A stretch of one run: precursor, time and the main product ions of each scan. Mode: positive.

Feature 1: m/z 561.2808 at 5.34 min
mass = 140.069,142.937,144.933,148.004,161.133,364.147,376.148,380.304,439.317,508.282,526.199,526.294,527.298,528.251,528.310,544.312,559.267,561.282
Int. = 9,69,10,65,11,7,8,9,17,7,11,100,41,8,19,14,16,34

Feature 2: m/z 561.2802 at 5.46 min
mass = 107.087,142.938,145.099,148.004,173.135,228.021,255.207,366.169,381.313,441.325,459.357,506.322,526.291,528.199,528.262,528.312,559.260,561.277
Int. = 7,100,5,56,5,5,6,5,17,10,5,10,11,5,12,39,8,15

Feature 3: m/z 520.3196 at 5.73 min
mass = 104.107,109.093,124.997,126.025,147.114,148.003,159.107,184.072,185.075,185.132,199.147,213.128,215.185,258.105,395.284,486.263,504.266,520.321
Int. = 37,6,7,6,6,24,6,100,12,5,6,6,9,7,9,14,6,9

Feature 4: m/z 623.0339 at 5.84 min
mass = 289.944,290.928,291.938,331.949,333.948,351.957,393.971,395.962,413.979,415.970,455.987,457.980,475.994,477.989,540.007,541.002,558.015,623.033
Int. = 9,7,7,10,7,13,27,6,10,15,21,8,24,41,100,11,34,74

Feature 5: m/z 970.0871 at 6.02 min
mass = 107.966,155.071,263.996,349.056,350.055,367.076,391.100,644.008,645.028
Int. = 6,6,4,100,35,8,5,56,6

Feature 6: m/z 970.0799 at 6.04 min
mass = 348.975,349.060,350.064,367.081,411.866,544.270,545.263,545.312,644.010,645.001,913.411
Int. = 10,100,23,6,5,4,5,6,40,8,4

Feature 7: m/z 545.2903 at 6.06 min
mass = 109.098,142.937,144.936,146.978,184.072,219.186,223.154,244.203,298.864,339.283,385.024,391.073,485.259,486.272,545.287
Int. = 4,100,8,6,9,5,4,4,5,6,6,4,7,8,95

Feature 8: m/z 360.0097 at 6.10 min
mass = 102.092,106.089,157.014,188.890,340.314,340.344,358.280,358.363
Int. = 5,21,6,7,7,15,6,100

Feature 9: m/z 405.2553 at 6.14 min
mass = 184.023,184.069,241.079,292.142,293.130,356.138,360.446,405.259
Int. = 6,8,5,5,6,5,5,100

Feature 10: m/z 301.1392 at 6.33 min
mass = 135.001,141.022,149.054,171.046,184.075,190.960,199.021,215.024,216.012,226.900,245.073,253.071,271.038,271.083,283.012,299.059,301.136
Int. = 3,4,3,4,3,5,4,13,4,3,7,4,6,15,5,4,100

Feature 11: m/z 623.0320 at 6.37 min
mass = 289.943,301.144,331.953,351.961,353.957,373.965,393.972,413.978,415.977,416.962,455.986,457.980,475.991,477.989,540.006,541.002,558.018,623.034
Int. = 8,7,18,8,6,7,25,14,17,6,25,9,29,49,87,8,36,100

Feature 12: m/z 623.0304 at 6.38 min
mass = 287.945,289.946,301.139,331.952,351.962,353.957,373.966,393.968,413.978,415.972,455.987,457.984,475.991,477.989,540.005,541.005,558.017,623.032
Int. = 7,7,5,13,10,6,5,20,14,15,23,7,20,37,100,10,28,74

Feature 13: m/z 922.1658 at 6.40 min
mass = 135.003,208.068,243.030,301.082,301.137,302.137,303.137,361.188,455.057,546.334,588.961,643.992,793.031,919.576
Int. = 4,2,2,11,100,10,4,2,2,4,2,4,2,2

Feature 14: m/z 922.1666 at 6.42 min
mass = 166.903,275.279,301.139,301.204,302.142,319.156,392.211,487.276,546.335,644.001
Int. = 3,2,100,3,25,2,3,3,4,4

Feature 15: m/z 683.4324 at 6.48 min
mass = 135.001,184.072,236.933,387.053,489.215,622.030,623.992,683.435
Int. = 7,10,6,5,5,11,5,100

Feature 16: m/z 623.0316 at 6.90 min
mass = 125.989,289.944,291.934,309.955,331.954,351.957,393.971,413.973,415.972,455.986,457.989,475.989,477.992,478.981,540.004,541.007,558.014,623.035
Int. = 5,6,8,7,16,8,22,15,16,22,7,24,37,6,100,17,33,89

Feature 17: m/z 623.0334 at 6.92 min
mass = 289.945,291.942,331.954,351.961,373.960,393.971,395.968,413.979,415.971,455.986,457.984,475.935,475.996,477.991,540.007,541.007,558.019,623.032
Int. = 6,6,9,8,6,28,7,17,18,23,10,7,32,49,96,14,36,100

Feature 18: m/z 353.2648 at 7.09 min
mass = 119.058,124.998,149.132,151.080,184.004,184.073,264.270,265.272,353.262
Int. = 6,17,5,4,4,100,49,20,6

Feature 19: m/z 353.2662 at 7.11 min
mass = 121.011,125.000,141.060,151.076,155.181,184.074,185.040,185.074,221.155,256.244,264.270,265.280
Int. = 3,17,3,4,3,100,3,3,3,3,44,8

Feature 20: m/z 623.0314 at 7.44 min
mass = 289.939,291.939,311.950,329.951,331.953,351.963,352.946,393.963,413.974,415.968,455.984,457.978,475.990,477.987,540.006,541.011,558.017,623.030
Int. = 8,6,5,5,10,10,6,20,16,9,17,6,19,34,100,14,35,90

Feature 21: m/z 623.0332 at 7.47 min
mass = 269.937,291.936,331.953,351.964,353.957,393.965,413.973,415.972,455.984,457.991,475.989,477.986,478.993,540.004,541.010,558.014,559.019,623.034
Int. = 7,8,13,8,7,21,13,15,21,6,25,37,6,84,16,38,8,100

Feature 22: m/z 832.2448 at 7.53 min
mass = 135.001,167.050,184.071,185.063,186.077,204.086,225.033,226.041,239.097,299.059,300.060,355.073,356.071,359.030,415.029,429.092,652.611,776.612
Int. = 7,8,100,8,6,8,8,8,13,29,11,29,14,15,8,8,17,9

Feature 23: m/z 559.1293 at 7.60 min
mass = 176.063,216.907,255.172,559.130
Int. = 5,5,4,100

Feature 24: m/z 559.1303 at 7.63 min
mass = 154.033,200.953,227.038,299.066,300.067,326.173,342.325,559.128
Int. = 1,3,2,2,3,1,1,100

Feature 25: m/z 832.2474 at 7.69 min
mass = 135.003,146.982,184.022,184.072,225.050,226.956,239.095,299.061,300.066,355.070,356.056,357.068,359.031,373.079,415.035,652.620,653.607,776.610
Int. = 8,8,9,100,12,7,15,29,11,37,12,8,10,9,12,8,9,12

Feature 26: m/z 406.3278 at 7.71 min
mass = 125.001,135.009,184.041,184.070,185.077,233.182,264.269,265.268,346.174,368.351
Int. = 6,7,10,100,16,5,33,11,5,5

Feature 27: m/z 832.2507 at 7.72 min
mass = 149.045,167.054,184.072,185.072,225.042,226.950,239.092,285.005,299.059,301.063,355.074,356.065,357.067,359.030,360.023,415.039,422.944,776.539
Int. = 7,13,100,10,12,8,17,10,23,10,31,13,8,8,8,10,7,9

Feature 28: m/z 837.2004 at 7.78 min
mass = 146.981,167.055,184.073,185.076,239.090,241.087,301.053,356.073,652.620,653.604,654.602,655.606,776.553,776.591,777.596,778.617,835.667,837.202
Int. = 16,10,100,9,14,13,8,14,14,14,12,10,10,10,13,15,13,49

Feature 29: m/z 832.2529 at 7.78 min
mass = 146.986,149.047,167.052,184.036,184.074,185.076,200.955,225.036,239.095,285.010,299.061,355.066,359.020,415.041,417.027,429.091,652.565,776.595
Int. = 7,6,13,6,100,6,6,6,23,6,15,29,8,8,6,9,6,10

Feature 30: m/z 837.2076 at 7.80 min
mass = 146.982,184.071,185.081,299.064,300.063,355.056,373.071,652.604,654.592,654.625,655.609,776.585,777.587,778.575,778.619,780.600,835.601,837.198
Int. = 8,100,10,12,7,8,8,19,9,9,9,18,10,9,7,8,6,56

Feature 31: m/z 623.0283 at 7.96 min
mass = 204.976,269.932,289.945,331.955,351.949,373.972,393.969,395.965,413.974,415.967,455.990,475.998,477.988,478.985,540.006,541.014,558.016,623.031
Int. = 8,10,12,16,14,11,28,8,22,17,25,27,39,9,100,16,29,90

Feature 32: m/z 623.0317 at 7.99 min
mass = 269.934,289.941,331.940,351.958,353.943,393.971,413.977,415.975,416.967,455.986,457.983,475.995,477.982,478.970,540.003,541.009,558.011,623.033
Int. = 8,7,12,13,9,24,17,15,8,22,18,28,41,8,94,11,38,100

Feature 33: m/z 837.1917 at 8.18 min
mass = 184.071,239.095,240.093,241.088,299.061,300.057,355.075,356.073,357.054,358.060,359.011,430.921,776.590,777.589,778.598,835.571,835.662,837.191
Int. = 100,16,12,10,14,8,24,15,14,8,10,9,30,9,12,10,31,93

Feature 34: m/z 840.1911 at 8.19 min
mass = 146.980,184.072,226.949,357.071,362.917,430.916,652.608,653.582,654.606,655.561,655.622,777.573,778.617,836.661,837.200,837.675,838.197,840.189
Int. = 18,87,22,8,9,11,9,11,20,12,12,12,24,8,97,9,100,52

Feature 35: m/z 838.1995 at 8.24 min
mass = 146.980,184.073,226.949,240.094,299.065,301.054,355.066,358.061,430.914,652.592,654.601,776.587,777.591,778.524,778.601,835.653,836.663,838.196
Int. = 9,49,14,11,10,9,19,15,9,14,9,29,14,11,19,27,14,100

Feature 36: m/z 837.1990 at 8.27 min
mass = 184.072,185.078,226.956,239.088,240.092,241.080,299.055,355.074,356.065,357.068,652.454,652.603,653.601,654.604,776.593,777.580,778.605,837.187
Int. = 79,6,16,10,8,11,13,19,15,9,6,24,11,15,18,10,14,100

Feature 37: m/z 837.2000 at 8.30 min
mass = 167.060,184.038,184.072,185.070,221.081,226.948,239.086,240.094,299.067,301.064,355.070,356.067,652.602,653.597,654.606,776.580,778.609,837.199
Int. = 9,8,67,8,8,22,13,11,12,8,18,11,25,10,12,9,14,100

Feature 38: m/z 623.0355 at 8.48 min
mass = 289.941,291.940,329.948,331.954,351.962,373.961,393.966,413.979,415.967,455.989,457.978,475.987,477.992,540.005,541.008,558.013,559.025,623.032
Int. = 5,5,7,12,9,5,23,18,6,17,5,13,31,100,11,28,5,76

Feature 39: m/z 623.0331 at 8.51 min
mass = 125.992,269.937,287.938,291.931,331.957,351.958,393.972,413.981,415.971,455.987,475.957,475.998,477.991,540.003,541.008,558.016,559.016,623.033
Int. = 10,8,7,12,13,9,29,19,16,26,11,25,42,100,13,44,8,80

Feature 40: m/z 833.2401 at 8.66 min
mass = 167.049,184.072,200.949,225.043,226.944,239.090,240.091,285.009,299.059,300.061,355.017,355.068,356.068,357.070,359.030,373.074,415.035,419.994
Int. = 13,72,15,27,17,60,22,12,69,24,13,100,47,26,37,14,17,14

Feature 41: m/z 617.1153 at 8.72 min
mass = 158.966,177.064,184.884,184.982,200.952,216.925,225.058,226.955,242.842,289.924,299.066,301.062,358.072,364.740,393.975,478.005,540.002,617.116
Int. = 6,5,13,6,8,7,7,6,6,5,5,8,5,5,9,7,9,100

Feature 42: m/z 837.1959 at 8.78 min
mass = 167.055,184.071,225.041,226.951,239.095,299.064,300.063,355.066,356.070,357.073,359.027,360.030,362.925,374.079,652.600,654.618,776.593,837.195
Int. = 12,17,10,20,15,19,9,13,10,11,13,10,13,6,10,8,9,100

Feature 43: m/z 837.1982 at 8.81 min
mass = 146.979,167.057,184.073,200.952,225.041,226.950,239.091,240.083,241.086,299.062,300.052,355.062,356.068,357.072,359.036,361.032,652.596,837.199
Int. = 7,8,10,6,16,22,13,9,7,18,9,10,6,12,6,9,6,100

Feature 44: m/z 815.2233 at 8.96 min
mass = 158.962,184.072,185.075,200.953,216.920,225.041,226.942,239.090,298.991,299.053,336.931,355.023,355.073,356.058,357.063,415.035,812.518,813.629
Int. = 10,100,10,9,7,5,12,11,5,10,9,5,18,7,5,5,6,5

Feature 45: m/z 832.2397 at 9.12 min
mass = 158.967,167.053,184.076,200.956,225.042,226.947,239.096,240.085,281.049,285.013,299.065,300.060,355.072,356.074,357.069,359.023,415.031,418.990
Int. = 21,55,28,17,30,56,99,16,16,20,100,20,100,38,25,42,18,16

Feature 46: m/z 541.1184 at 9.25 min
mass = 135.002,167.051,200.950,202.995,256.258,282.038,299.066,300.064,301.055,311.294,541.117
Int. = 2,1,3,1,1,1,2,1,2,1,100

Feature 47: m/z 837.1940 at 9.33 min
mass = 158.967,167.056,200.945,225.046,226.040,226.949,239.093,270.973,299.057,301.066,355.063,356.067,357.067,358.057,360.027,362.926,505.096,837.194
Int. = 26,15,11,9,11,97,30,12,22,9,12,26,12,11,12,21,9,100

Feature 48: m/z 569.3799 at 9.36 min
mass = 158.965,162.046,184.879,226.911,226.950,227.953,252.828,252.859,283.266,284.233,294.942,311.300,345.125,362.897,457.223,457.260,458.222,569.382
Int. = 67,11,6,7,100,12,6,6,8,8,9,7,13,6,12,29,6,31

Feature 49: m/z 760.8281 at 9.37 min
mass = 158.969,184.073,200.946,216.926,218.918,226.952,227.946,284.911,285.010,294.918,352.796,352.889,420.894,421.786,437.192,560.422,594.808
Int. = 23,20,8,37,17,100,5,7,5,5,6,8,7,5,5,5,5

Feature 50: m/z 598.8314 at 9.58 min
mass = 132.984,134.970,135.001,158.963,176.056,190.919,200.951,226.951,241.035,254.995,311.292,312.321,324.890,415.267,595.464,596.615
Int. = 5,5,18,100,6,9,52,50,5,5,9,7,9,5,5,6

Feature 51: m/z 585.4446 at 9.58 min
mass = 128.955,134.996,158.915,158.950,158.970,162.055,176.069,184.889,200.957,216.924,226.951,242.840,243.934,244.984,412.266,453.467,529.383,585.449
Int. = 5,6,4,7,4,4,4,5,5,4,14,4,3,3,3,3,9,100

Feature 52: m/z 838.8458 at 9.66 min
mass = 158.962,226.951,294.926,294.944,336.899,356.061,358.066,362.834,362.893,362.928,373.106,430.910,431.916,497.874,498.899,500.834,566.846,837.204
Int. = 14,100,7,9,8,9,8,7,19,44,5,49,8,6,13,6,10,68

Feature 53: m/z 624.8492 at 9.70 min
mass = 158.963,216.923,219.928,226.951,286.974,294.939,333.951,340.360,393.977,415.942,475.999,477.990,539.964,540.009,558.013,622.027,622.998,623.033
Int. = 20,17,4,37,4,4,4,5,6,4,10,6,7,19,9,100,13,20

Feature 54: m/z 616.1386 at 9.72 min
mass = 167.059,168.057,239.094,240.097,241.092,242.092,285.008,286.013,287.011,299.061,300.061,301.059,302.057,356.069,357.060,358.064,359.066,616.139
Int. = 5,4,5,3,6,3,3,3,4,4,5,7,3,4,8,6,5,100

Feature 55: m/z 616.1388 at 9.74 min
mass = 167.053,168.051,169.055,226.954,239.090,240.095,241.095,242.090,286.003,287.007,300.066,301.062,356.066,357.068,358.067,359.051,421.992,616.138
Int. = 8,4,3,6,6,4,6,3,4,5,4,4,7,12,9,4,4,100

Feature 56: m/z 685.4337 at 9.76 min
mass = 685.187,685.433
Int. = 1,100

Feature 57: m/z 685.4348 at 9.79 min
mass = 685.435
Int. = 100

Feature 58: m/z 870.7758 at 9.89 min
mass = 135.002,158.964,200.948,226.952,244.956,260.904,265.969,269.991,270.981,294.945,311.932,352.884,362.919,392.885,404.892,430.873,566.897,600.980
Int. = 4,9,17,100,6,6,4,5,21,9,6,6,11,11,4,5,5,5

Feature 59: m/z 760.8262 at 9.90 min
mass = 101.068,158.923,158.963,184.077,200.929,200.955,216.920,218.917,226.906,226.949,270.966,282.975,286.899,294.942,352.887,354.883,420.894,498.891
Int. = 9,7,24,7,7,23,51,25,14,100,9,5,6,8,18,9,11,5

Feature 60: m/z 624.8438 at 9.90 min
mass = 158.957,200.941,216.920,218.908,226.953,301.147,311.292,351.971,393.947,455.976,455.998,475.990,477.979,540.002,541.008,621.895,622.028,623.034
Int. = 7,4,39,3,38,4,4,5,4,5,7,4,8,17,4,5,100,21

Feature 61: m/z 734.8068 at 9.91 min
mass = 134.994,149.020,158.964,190.920,200.949,216.926,222.970,226.951,270.969,271.983,294.941,335.148,342.908,362.925,392.879,430.893,430.931,665.608
Int. = 5,5,37,4,18,5,6,100,12,4,6,5,4,10,8,9,10,4

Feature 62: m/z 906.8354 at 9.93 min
mass = 158.963,216.911,226.951,242.923,270.977,292.952,294.938,362.819,362.927,367.068,374.910,396.028,430.854,430.916,498.905,500.901,566.882,702.861
Int. = 14,4,100,4,4,6,13,4,32,4,4,4,5,32,8,4,5,4

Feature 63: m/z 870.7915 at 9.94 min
mass = 146.983,158.964,200.953,226.948,227.959,258.910,270.973,292.967,294.939,346.906,362.927,392.838,396.918,411.126,430.901,460.864,464.897,530.876
Int. = 7,13,10,100,7,7,19,5,15,5,44,5,8,5,16,7,6,6

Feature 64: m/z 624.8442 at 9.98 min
mass = 158.964,184.870,216.923,218.918,226.947,287.919,294.940,331.949,393.975,413.973,415.982,455.977,475.997,478.998,540.007,557.997,622.028,623.029
Int. = 24,4,42,8,23,4,4,4,4,4,5,5,7,4,16,7,100,21

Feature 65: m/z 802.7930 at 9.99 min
mass = 135.000,158.963,200.952,216.912,226.949,228.954,258.924,260.916,270.977,294.869,294.938,362.918,392.894,430.925,465.003,596.801,609.421,770.812
Int. = 9,23,18,6,100,4,4,4,17,4,7,15,5,6,4,4,4,4

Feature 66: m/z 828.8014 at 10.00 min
mass = 158.958,166.098,200.943,216.921,218.920,226.950,294.940,299.047,352.867,352.903,354.861,354.902,355.076,362.926,420.892,428.929,430.911,498.912
Int. = 10,6,8,37,16,100,9,5,14,12,9,9,6,17,13,5,8,5

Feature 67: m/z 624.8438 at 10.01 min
mass = 158.963,200.955,216.919,218.913,226.951,290.899,340.337,351.954,352.898,353.945,393.966,455.992,475.989,477.981,540.014,622.028,623.035,623.324
Int. = 21,6,24,7,35,4,4,4,6,5,4,5,4,4,10,100,20,5

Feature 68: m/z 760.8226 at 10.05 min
mass = 101.073,158.964,184.072,200.955,216.925,218.920,226.951,227.954,269.986,270.978,294.932,352.891,354.891,362.909,371.111,420.886,421.761,422.885
Int. = 8,38,7,8,41,13,100,9,6,7,9,9,9,9,6,9,6,6

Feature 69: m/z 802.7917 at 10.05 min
mass = 135.000,158.932,158.966,200.953,216.927,217.011,226.909,226.950,264.243,270.982,294.933,324.885,362.927,392.831,392.876,420.891,430.913,621.483
Int. = 8,11,32,7,10,7,7,100,6,23,19,8,14,7,10,7,7,12

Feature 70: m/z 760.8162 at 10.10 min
mass = 102.116,158.966,200.952,216.891,216.924,218.916,226.948,227.954,228.929,270.976,315.008,352.910,354.902,362.934,379.124,420.872,430.908,693.497
Int. = 5,24,12,10,41,22,100,14,6,8,6,9,6,7,5,6,7,5

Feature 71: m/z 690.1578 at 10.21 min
mass = 216.919,218.914,225.044,226.948,227.026,239.095,241.096,357.072,358.070,360.034,360.978,361.026,363.029,422.977,431.068,686.432,688.452,690.161
Int. = 16,4,6,22,5,9,4,4,4,5,3,9,4,3,4,7,4,100

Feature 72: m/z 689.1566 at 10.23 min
mass = 167.054,216.924,225.044,226.951,227.036,239.095,240.095,241.092,356.059,359.030,360.024,361.024,430.084,431.089,432.084,685.431,686.428,689.157
Int. = 6,3,9,5,5,6,6,5,4,8,11,13,4,7,4,6,7,100

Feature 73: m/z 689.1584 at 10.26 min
mass = 167.051,216.926,225.040,226.949,227.042,239.088,241.089,301.061,343.011,359.016,360.030,361.020,362.024,374.080,431.081,685.440,686.435,689.153
Int. = 8,7,9,14,5,8,9,5,7,16,14,16,5,5,7,14,14,100

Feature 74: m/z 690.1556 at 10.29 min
mass = 158.962,167.055,200.952,216.922,225.045,226.947,239.095,241.086,242.085,288.007,352.898,361.034,362.014,362.933,420.884,686.432,687.431,690.157
Int. = 22,9,10,52,12,49,8,14,7,7,7,11,13,8,8,12,9,100

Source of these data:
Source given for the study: animalia
Mass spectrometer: maXis
Preparation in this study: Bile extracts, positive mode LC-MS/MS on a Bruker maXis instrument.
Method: positive mode LC-MS/MS, maXis
Material: bile
Study: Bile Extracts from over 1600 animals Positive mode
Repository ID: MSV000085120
